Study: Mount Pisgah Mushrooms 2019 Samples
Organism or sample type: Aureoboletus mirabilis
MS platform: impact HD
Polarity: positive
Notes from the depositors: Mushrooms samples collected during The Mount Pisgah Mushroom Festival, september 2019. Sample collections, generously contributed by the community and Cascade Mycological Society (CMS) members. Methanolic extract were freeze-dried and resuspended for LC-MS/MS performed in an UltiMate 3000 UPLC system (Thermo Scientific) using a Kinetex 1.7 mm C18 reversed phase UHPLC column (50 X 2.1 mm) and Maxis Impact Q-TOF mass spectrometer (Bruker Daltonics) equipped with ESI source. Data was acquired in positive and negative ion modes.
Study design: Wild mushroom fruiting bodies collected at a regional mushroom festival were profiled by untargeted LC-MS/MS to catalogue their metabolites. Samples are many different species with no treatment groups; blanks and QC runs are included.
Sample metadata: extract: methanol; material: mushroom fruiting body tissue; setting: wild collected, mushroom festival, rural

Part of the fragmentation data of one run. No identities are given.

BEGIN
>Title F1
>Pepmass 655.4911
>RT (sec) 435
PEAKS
mz 105.045 abund 1; mz 119.059 abund 1; mz 147.094 abund 1; mz 245.216 abund 1; mz 301.204 abund 2
mz 303.224 abund 1; mz 313.169 abund 1; mz 317.198 abund 1; mz 319.214 abund 7; mz 320.216 abund 1
mz 337.262 abund 2; mz 338.274 abund 1; mz 375.245 abund 3; mz 376.245 abund 1; mz 486.283 abund 1
mz 543.366 abund 1; mz 653.474 abund 4; mz 655.492 abund 100
END

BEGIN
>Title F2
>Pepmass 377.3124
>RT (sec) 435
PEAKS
mz 69.038 abund 33; mz 81.040 abund 37; mz 83.055 abund 33; mz 121.074 abund 23; mz 143.062 abund 26
mz 155.063 abund 32; mz 157.079 abund 39; mz 183.097 abund 58; mz 185.113 abund 24; mz 197.115 abund 29
mz 199.129 abund 34; mz 211.131 abund 42; mz 225.147 abund 30; mz 237.147 abund 47; mz 251.164 abund 65
mz 252.173 abund 100; mz 253.177 abund 53; mz 377.314 abund 49
END

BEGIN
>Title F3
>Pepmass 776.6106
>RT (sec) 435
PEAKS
mz 236.134 abund 8; mz 355.062 abund 5; mz 478.350 abund 4; mz 480.360 abund 4; mz 496.362 abund 23
mz 497.363 abund 6; mz 498.374 abund 15; mz 499.379 abund 4; mz 758.595 abund 100; mz 759.600 abund 53
mz 760.603 abund 13; mz 776.601 abund 7
END

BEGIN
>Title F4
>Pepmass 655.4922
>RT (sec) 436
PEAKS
mz 282.272 abund 1; mz 301.200 abund 1; mz 303.220 abund 1; mz 310.300 abund 1; mz 317.199 abund 1
mz 319.214 abund 9; mz 320.215 abund 2; mz 335.249 abund 1; mz 337.264 abund 3; mz 338.270 abund 1
mz 359.248 abund 1; mz 375.240 abund 2; mz 376.245 abund 1; mz 486.283 abund 1; mz 543.368 abund 1
mz 544.398 abund 1; mz 653.477 abund 9; mz 655.491 abund 100
END

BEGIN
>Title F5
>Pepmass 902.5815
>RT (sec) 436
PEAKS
mz 188.075 abund 4; mz 220.021 abund 8; mz 263.225 abund 5; mz 304.070 abund 4; mz 599.502 abund 100
mz 600.506 abund 44; mz 601.509 abund 11
END

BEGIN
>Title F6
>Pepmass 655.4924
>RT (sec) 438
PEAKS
mz 282.269 abund 2; mz 299.300 abund 1; mz 310.300 abund 1; mz 317.197 abund 3; mz 319.214 abund 22
mz 320.218 abund 3; mz 337.262 abund 4; mz 373.228 abund 1; mz 375.243 abund 5; mz 376.243 abund 1
mz 544.368 abund 1; mz 653.475 abund 24; mz 655.492 abund 100
END

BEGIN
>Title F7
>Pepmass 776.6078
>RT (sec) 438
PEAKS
mz 184.054 abund 6; mz 236.135 abund 8; mz 355.062 abund 7; mz 480.362 abund 6; mz 496.360 abund 29
mz 497.364 abund 8; mz 498.375 abund 15; mz 758.596 abund 100; mz 759.600 abund 59; mz 760.600 abund 19
mz 774.593 abund 8; mz 776.599 abund 7
END

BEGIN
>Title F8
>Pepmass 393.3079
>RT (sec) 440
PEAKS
mz 95.058 abund 4; mz 171.095 abund 6; mz 173.076 abund 5; mz 197.117 abund 4; mz 211.129 abund 7
mz 215.129 abund 4; mz 224.137 abund 7; mz 225.142 abund 5; mz 241.143 abund 7; mz 253.144 abund 13
mz 267.162 abund 6; mz 268.168 abund 100; mz 269.173 abund 26; mz 270.179 abund 5; mz 393.311 abund 44
END

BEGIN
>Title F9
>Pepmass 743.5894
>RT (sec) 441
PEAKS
mz 95.058 abund 9; mz 276.256 abund 16; mz 290.274 abund 16; mz 291.269 abund 4; mz 461.195 abund 8
mz 544.509 abund 15; mz 562.517 abund 7; mz 597.485 abund 12; mz 598.491 abund 31; mz 599.494 abund 100
mz 600.494 abund 21; mz 601.505 abund 5; mz 741.446 abund 10
END

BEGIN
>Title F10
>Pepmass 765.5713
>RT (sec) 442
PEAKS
mz 120.941 abund 20; mz 163.987 abund 71; mz 236.134 abund 47; mz 474.375 abund 29; mz 484.402 abund 26
mz 497.286 abund 23; mz 500.390 abund 38; mz 502.409 abund 83; mz 503.412 abund 29; mz 598.498 abund 22
mz 599.497 abund 31; mz 620.470 abund 19; mz 621.482 abund 47; mz 719.455 abund 23; mz 762.496 abund 49
mz 762.628 abund 28; mz 763.510 abund 32; mz 765.575 abund 100
END

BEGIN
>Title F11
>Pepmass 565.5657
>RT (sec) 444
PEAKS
mz 132.077 abund 5; mz 281.282 abund 12; mz 282.267 abund 100; mz 283.270 abund 17; mz 299.293 abund 24
mz 300.298 abund 5; mz 309.316 abund 22; mz 310.300 abund 96; mz 311.303 abund 22; mz 327.327 abund 21
mz 328.333 abund 8; mz 563.409 abund 4; mz 565.572 abund 5
END

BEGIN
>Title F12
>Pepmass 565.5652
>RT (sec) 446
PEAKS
mz 132.077 abund 4; mz 281.284 abund 15; mz 282.266 abund 100; mz 283.269 abund 21; mz 299.293 abund 25
mz 300.297 abund 4; mz 309.315 abund 17; mz 310.301 abund 77; mz 311.304 abund 15; mz 327.325 abund 30
mz 328.330 abund 7; mz 563.365 abund 4; mz 563.433 abund 5; mz 565.561 abund 10
END

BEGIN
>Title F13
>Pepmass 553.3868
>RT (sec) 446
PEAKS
mz 104.967 abund 8; mz 105.041 abund 7; mz 118.061 abund 6; mz 236.980 abund 6; mz 250.237 abund 5
mz 251.243 abund 5; mz 262.235 abund 13; mz 263.186 abund 8; mz 280.246 abund 9; mz 313.170 abund 100
mz 314.177 abund 16; mz 315.178 abund 8; mz 550.628 abund 89; mz 551.266 abund 7; mz 551.354 abund 71
mz 551.455 abund 9; mz 551.627 abund 33; mz 553.388 abund 41
END

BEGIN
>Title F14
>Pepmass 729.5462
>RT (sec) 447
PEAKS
mz 261.207 abund 1; mz 276.256 abund 3; mz 313.263 abund 1; mz 368.309 abund 1; mz 379.276 abund 2
mz 437.197 abund 1; mz 477.196 abund 1; mz 530.487 abund 1; mz 569.455 abund 3; mz 570.456 abund 1
mz 573.488 abund 1; mz 591.496 abund 1; mz 611.463 abund 1; mz 637.482 abund 1; mz 685.437 abund 2
mz 727.458 abund 3; mz 727.524 abund 1; mz 729.544 abund 100
END

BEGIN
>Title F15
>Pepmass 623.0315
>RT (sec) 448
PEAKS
mz 282.264 abund 5; mz 290.914 abund 7; mz 331.942 abund 8; mz 351.953 abund 8; mz 393.965 abund 20
mz 413.970 abund 8; mz 415.964 abund 8; mz 455.982 abund 11; mz 457.220 abund 5; mz 475.992 abund 14
mz 477.986 abund 32; mz 540.003 abund 82; mz 541.005 abund 10; mz 558.014 abund 26; mz 620.444 abund 6
mz 621.411 abund 8; mz 621.452 abund 11; mz 623.031 abund 100
END

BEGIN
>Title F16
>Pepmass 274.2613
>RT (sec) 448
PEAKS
mz 70.035 abund 5; mz 88.047 abund 9; mz 102.065 abund 6; mz 106.060 abund 12; mz 182.058 abund 4
mz 212.220 abund 4; mz 231.105 abund 5; mz 233.119 abund 6; mz 254.233 abund 5; mz 256.248 abund 18
mz 272.135 abund 4; mz 274.260 abund 100
END

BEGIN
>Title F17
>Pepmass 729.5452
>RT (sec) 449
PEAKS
mz 109.075 abund 1; mz 119.061 abund 1; mz 121.075 abund 1; mz 167.048 abund 1; mz 276.255 abund 3
mz 335.246 abund 1; mz 379.280 abund 2; mz 477.198 abund 1; mz 569.456 abund 3; mz 570.456 abund 1
mz 573.489 abund 1; mz 594.510 abund 2; mz 611.467 abund 1; mz 685.437 abund 3; mz 686.445 abund 2
mz 727.464 abund 3; mz 727.533 abund 1; mz 729.545 abund 100
END

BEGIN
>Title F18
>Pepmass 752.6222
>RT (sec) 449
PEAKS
mz 123.091 abund 34; mz 178.972 abund 22; mz 317.241 abund 21; mz 391.293 abund 30; mz 409.303 abund 90
mz 410.305 abund 25; mz 427.318 abund 20; mz 474.377 abund 24; mz 481.291 abund 81; mz 711.458 abund 19
mz 732.578 abund 53; mz 733.579 abund 38; mz 734.583 abund 29; mz 749.529 abund 32; mz 749.589 abund 34
mz 749.652 abund 18; mz 750.553 abund 100; mz 752.618 abund 92
END

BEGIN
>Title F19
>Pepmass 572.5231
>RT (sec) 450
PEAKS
mz 95.056 abund 6; mz 105.042 abund 6; mz 121.077 abund 7; mz 123.056 abund 8; mz 252.257 abund 15
mz 264.257 abund 33; mz 265.242 abund 23; mz 272.247 abund 7; mz 282.265 abund 100; mz 283.270 abund 22
mz 300.278 abund 34; mz 301.281 abund 10; mz 317.199 abund 20; mz 536.493 abund 10; mz 536.528 abund 11
mz 537.511 abund 7; mz 554.509 abund 48; mz 555.517 abund 25
END

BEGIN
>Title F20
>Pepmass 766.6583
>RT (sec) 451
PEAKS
mz 86.066 abund 4; mz 101.044 abund 4; mz 132.078 abund 5; mz 236.132 abund 15; mz 474.377 abund 11
mz 475.380 abund 4; mz 497.287 abund 6; mz 500.390 abund 12; mz 502.408 abund 28; mz 503.410 abund 12
mz 513.349 abund 5; mz 748.581 abund 5; mz 763.551 abund 6; mz 763.624 abund 7; mz 764.534 abund 4
mz 764.579 abund 6; mz 764.640 abund 12; mz 766.657 abund 100
END

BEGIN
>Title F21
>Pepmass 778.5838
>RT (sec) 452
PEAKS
mz 184.054 abund 1; mz 496.324 abund 1; mz 758.595 abund 1; mz 759.595 abund 1; mz 775.601 abund 1
mz 778.584 abund 100
END

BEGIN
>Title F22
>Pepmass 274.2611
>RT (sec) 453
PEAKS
mz 88.046 abund 16; mz 105.043 abund 5; mz 106.061 abund 10; mz 117.042 abund 5; mz 148.064 abund 7
mz 191.069 abund 8; mz 230.236 abund 4; mz 256.251 abund 19; mz 274.260 abund 100
END

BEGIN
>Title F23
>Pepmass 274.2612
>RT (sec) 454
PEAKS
mz 87.015 abund 4; mz 88.047 abund 12; mz 102.065 abund 5; mz 106.058 abund 7; mz 117.049 abund 5
mz 218.093 abund 7; mz 230.126 abund 6; mz 230.232 abund 6; mz 254.234 abund 15; mz 256.251 abund 14
mz 274.260 abund 100
END

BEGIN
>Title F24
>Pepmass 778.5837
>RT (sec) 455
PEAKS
mz 123.096 abund 1; mz 184.053 abund 7; mz 236.131 abund 1; mz 243.203 abund 1; mz 261.206 abund 1
mz 496.341 abund 1; mz 497.323 abund 1; mz 497.357 abund 1; mz 589.469 abund 1; mz 595.466 abund 3
mz 636.465 abund 1; mz 733.388 abund 1; mz 758.603 abund 4; mz 759.600 abund 3; mz 760.608 abund 1
mz 775.596 abund 5; mz 776.593 abund 2; mz 778.583 abund 100
END

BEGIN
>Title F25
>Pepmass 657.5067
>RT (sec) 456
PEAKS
mz 319.213 abund 26; mz 320.218 abund 6; mz 339.281 abund 3; mz 375.241 abund 10; mz 654.481 abund 3
mz 655.378 abund 5; mz 655.490 abund 72; mz 657.506 abund 100
END

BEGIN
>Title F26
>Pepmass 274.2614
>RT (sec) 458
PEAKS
mz 70.035 abund 4; mz 88.047 abund 17; mz 91.026 abund 6; mz 102.062 abund 8; mz 105.044 abund 9
mz 106.058 abund 10; mz 107.072 abund 4; mz 218.088 abund 4; mz 230.125 abund 6; mz 254.233 abund 7
mz 256.250 abund 13; mz 274.260 abund 100
END

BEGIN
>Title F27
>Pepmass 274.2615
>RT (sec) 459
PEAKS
mz 88.047 abund 5; mz 102.063 abund 7; mz 105.046 abund 4; mz 106.060 abund 7; mz 123.030 abund 4
mz 191.068 abund 5; mz 212.220 abund 5; mz 230.124 abund 5; mz 230.237 abund 4; mz 233.117 abund 4
mz 254.234 abund 6; mz 256.250 abund 13; mz 257.251 abund 10; mz 272.244 abund 4; mz 274.260 abund 100
END

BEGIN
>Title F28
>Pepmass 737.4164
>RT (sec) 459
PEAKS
mz 142.925 abund 7; mz 161.111 abund 6; mz 337.267 abund 6; mz 459.183 abund 52; mz 460.188 abund 12
mz 461.201 abund 10; mz 463.276 abund 9; mz 464.284 abund 9; mz 474.374 abund 6; mz 597.487 abund 94
mz 598.487 abund 25; mz 599.486 abund 5; mz 637.477 abund 40; mz 638.485 abund 18; mz 720.578 abund 8
mz 734.540 abund 7; mz 735.461 abund 16; mz 737.415 abund 100
END

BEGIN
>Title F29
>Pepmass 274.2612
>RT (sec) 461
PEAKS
mz 84.053 abund 4; mz 88.045 abund 5; mz 105.042 abund 4; mz 106.059 abund 12; mz 162.035 abund 4
mz 218.095 abund 4; mz 230.231 abund 6; mz 254.237 abund 8; mz 256.249 abund 15; mz 257.254 abund 7
mz 274.261 abund 100
END

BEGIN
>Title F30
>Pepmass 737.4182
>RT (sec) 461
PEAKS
mz 187.016 abund 8; mz 459.182 abund 47; mz 460.188 abund 9; mz 461.196 abund 6; mz 463.277 abund 13
mz 464.281 abund 14; mz 597.487 abund 90; mz 598.492 abund 34; mz 599.495 abund 9; mz 619.468 abund 9
mz 637.483 abund 46; mz 638.488 abund 22; mz 720.576 abund 9; mz 734.444 abund 6; mz 734.551 abund 9
mz 735.463 abund 21; mz 735.529 abund 8; mz 737.416 abund 100
END
